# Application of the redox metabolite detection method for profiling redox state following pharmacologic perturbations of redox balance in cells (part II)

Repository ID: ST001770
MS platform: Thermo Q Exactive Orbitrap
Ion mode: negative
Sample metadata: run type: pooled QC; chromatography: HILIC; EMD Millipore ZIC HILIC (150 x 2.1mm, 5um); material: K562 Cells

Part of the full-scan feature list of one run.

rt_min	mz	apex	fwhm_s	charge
4.39	80.965	3.4e5	17	-
4.43	426.938	3.7e5	39	-
4.43	339.201	3.7e5	116	-
4.43	835.908	3.3e5	19	-
4.43	372.957	3.0e5	31	-
4.43	181.992	2.9e5	13	-
4.43	496.887	2.7e5	22	-
4.45	494.891	2.2e6	41	-
4.46	94.981	1.7e6	23	-
4.46	307.112	1.7e6	21	1
4.46	243.081	3.0e5	10	-
4.50	282.252	3.1e5	68	-
4.54	128.035	6.2e5	50	-
4.57	94.981	1.7e6	13	-
4.57	255.233	9.3e5	95	-
4.57	112.052	5.7e5	17	-
4.57	417.951	2.9e5	30	-
4.64	128.997	3.1e5	286	-
4.68	164.072	3.8e6	15	1
4.68	143.108	9.4e5	320	-
4.68	157.124	9.1e5	54	-
4.68	110.958	3.5e5	13	-
4.72	171.103	3.2e5	126	-
4.73	456.940	3.8e5	36	-
4.75	166.054	1.3e6	32	-
4.75	115.076	5.4e5	45	1
4.75	101.061	2.4e5	174	-
4.82	181.051	5.3e5	17	-
4.86	758.971	2.9e6	17	1
4.86	91.022	6.2e5	39	-
4.86	780.953	3.9e5	17	1
4.90	198.015	2.0e6	20	1
4.90	126.986	2.5e5	17	-
4.93	362.994	2.2e7	17	1
4.93	275.013	1.8e7	17	1
4.93	228.013	8.8e6	16	1
4.93	272.003	4.3e6	16	1
4.93	726.997	2.5e6	13	1
4.93	245.015	1.8e6	17	1
4.93	462.919	7.0e5	18	1
4.93	269.039	6.4e5	17	1
4.93	217.021	5.8e5	20	-
4.93	319.004	3.7e5	17	-
4.97	166.054	1.5e6	13	-
4.97	81.046	6.6e5	41	-
4.97	121.030	4.6e5	50	-
4.97	424.968	4.2e5	17	1
4.97	87.045	2.7e5	192	-
4.97	425.989	2.6e5	16	1
4.99	384.976	9.5e5	18	-
5.15	166.055	1.6e6	11	-
5.15	89.024	9.0e5	9	-
5.15	116.929	5.1e5	72	-
5.15	135.971	3.7e5	85	-
5.15	100.986	3.7e5	148	-
5.22	160.062	2.6e5	17	-
5.26	129.019	2.8e5	54	-
5.30	90.028	1.7e6	7	-
5.30	128.035	4.8e5	15	-
5.30	293.176	4.8e5	161	1
5.33	235.122	4.2e5	91	-
5.33	169.098	3.0e5	170	-
5.37	130.087	1.0e7	15	1
5.37	187.042	2.2e6	13	1
5.37	237.125	8.3e5	174	-
5.37	186.046	5.5e5	13	-
5.37	421.227	4.3e5	89	1
5.40	89.025	1.0e8	15	1
5.40	228.932	4.3e5	41	-
5.40	129.019	3.0e5	9	-
5.40	87.009	2.4e5	17	-
5.48	89.028	4.7e5	15	-
5.48	122.968	3.8e5	50	-
5.51	188.940	5.2e5	46	-
5.59	89.025	1.7e7	9	-
5.59	166.055	1.7e6	17	-
5.77	130.087	6.7e6	15	1
5.86	321.001	3.0e5	10	1
5.88	364.992	1.1e7	12	1
5.88	274.000	2.3e6	11	1
5.88	146.966	1.4e6	13	-
5.88	230.011	6.3e5	11	1
5.88	386.973	5.1e5	12	1
5.88	123.999	3.2e5	15	-
5.88	217.083	3.1e5	11	-
5.88	241.020	2.5e5	11	1
5.91	91.022	5.3e5	15	-
5.93	364.038	2.7e5	8	1
5.95	128.035	8.3e7	11	1
5.95	213.013	1.7e6	13	1
5.95	430.085	6.9e5	9	1
5.95	115.077	4.4e5	28	1
5.95	227.961	2.9e5	11	-
5.95	129.032	2.8e5	11	-
5.99	279.060	3.5e6	11	1
5.99	150.017	1.6e6	17	1
5.99	148.044	8.1e5	15	-
5.99	257.078	3.3e5	9	-
5.99	128.039	3.0e5	11	-
5.99	339.124	2.9e5	12	1
6.01	301.042	6.7e5	14	1
6.02	129.019	5.5e5	37	-
6.02	135.971	3.0e5	20	-
6.04	320.063	1.1e6	10	1
6.04	302.052	7.8e5	10	1
6.06	94.981	1.5e6	101	-
6.06	203.083	1.0e6	15	1
6.06	190.010	6.0e5	22	-
6.06	73.030	4.7e5	192	-
6.06	142.999	4.6e5	13	-
6.10	91.022	5.5e5	20	-
6.10	255.982	2.6e5	11	-
6.21	166.055	1.4e6	11	-
6.24	126.905	3.2e5	13	-
6.35	129.019	7.0e5	15	-
6.39	146.046	1.6e6	15	1
6.42	91.022	5.3e5	13	-
6.53	189.041	3.0e5	15	-
6.57	166.055	1.5e6	26	-
6.57	188.940	4.8e5	125	-
6.57	228.932	4.1e5	77	-
6.57	122.968	3.2e5	50	-
6.64	129.020	8.7e5	13	-
6.68	243.062	2.8e5	14	1
6.75	254.016	3.8e5	135	-
6.79	116.072	5.9e5	7	-
6.83	121.030	7.3e5	103	-
6.83	89.025	4.7e5	42	-
6.90	116.072	1.6e6	13	1
6.90	166.055	1.5e6	20	-
6.94	151.026	1.0e6	15	1
6.94	91.022	5.6e5	15	-
6.94	122.968	3.0e5	79	-
7.01	129.019	1.3e6	31	-
7.01	100.986	3.3e5	42	-
7.12	333.019	3.0e5	15	1
7.12	135.971	2.9e5	109	-
7.19	91.022	4.9e5	13	-
7.23	114.056	2.9e6	15	1
7.23	166.054	1.3e6	42	-
7.23	128.035	5.0e5	20	-
7.30	91.022	5.0e5	24	-
7.34	128.035	4.6e5	13	-
7.41	180.067	2.0e6	15	1
7.41	151.061	3.0e5	15	-
7.45	105.019	7.3e5	13	1
7.45	202.049	4.5e5	15	-
7.45	115.077	4.2e5	50	-
7.45	242.041	2.8e5	14	-
7.55	89.024	4.2e5	18	-
7.59	128.035	4.9e5	20	-
7.74	129.019	1.1e6	15	-
7.77	91.022	4.9e5	13	-
7.77	115.077	3.7e5	24	-
7.85	94.981	1.4e6	15	-
7.88	121.030	1.7e6	11	-
7.88	89.024	6.0e5	41	1
7.88	327.057	3.3e5	11	1
7.90	367.106	2.7e5	13	1
7.92	129.019	1.1e6	11	-
7.92	166.054	1.0e6	9	-
7.92	287.052	3.9e5	12	1
7.92	71.014	3.4e5	15	-
7.96	91.022	5.1e5	9	-
7.96	128.035	4.7e5	11	-
7.99	167.021	1.2e6	15	1
8.07	163.025	4.0e6	15	1
8.07	103.004	1.0e6	15	1
8.07	355.053	3.4e5	14	1
8.10	91.022	5.1e5	11	-
8.14	165.041	7.2e5	17	1
8.17	135.030	7.6e6	13	1
8.17	327.057	6.0e5	9	1
8.25	94.981	1.5e6	46	-
8.25	181.072	1.4e6	13	1
8.25	128.035	6.5e5	15	-
8.25	99.009	5.7e5	9	-
8.25	91.022	5.5e5	26	-
8.25	270.946	4.9e5	12	1
8.27	338.973	8.6e5	16	1
8.28	316.991	6.1e6	14	1
8.28	197.987	5.7e6	17	1
8.28	153.997	8.6e5	17	1
8.28	111.009	5.6e5	11	-
8.28	396.932	2.9e5	12	1
8.32	217.049	9.5e5	13	1
8.32	94.925	3.9e5	9	-
8.32	112.988	3.7e5	13	-
8.36	173.009	1.7e6	50	1
8.36	142.999	1.4e6	41	-
8.36	208.986	1.0e6	26	1
8.36	98.967	7.8e5	9	-
8.36	226.013	5.9e5	12	1
8.36	85.030	3.4e5	28	-
8.36	246.057	2.8e5	14	1
8.36	157.037	2.7e5	13	-
8.39	226.997	1.6e7	15	1
8.39	145.014	1.1e7	13	1
8.39	96.970	2.1e6	13	-
8.39	99.009	1.3e6	13	1
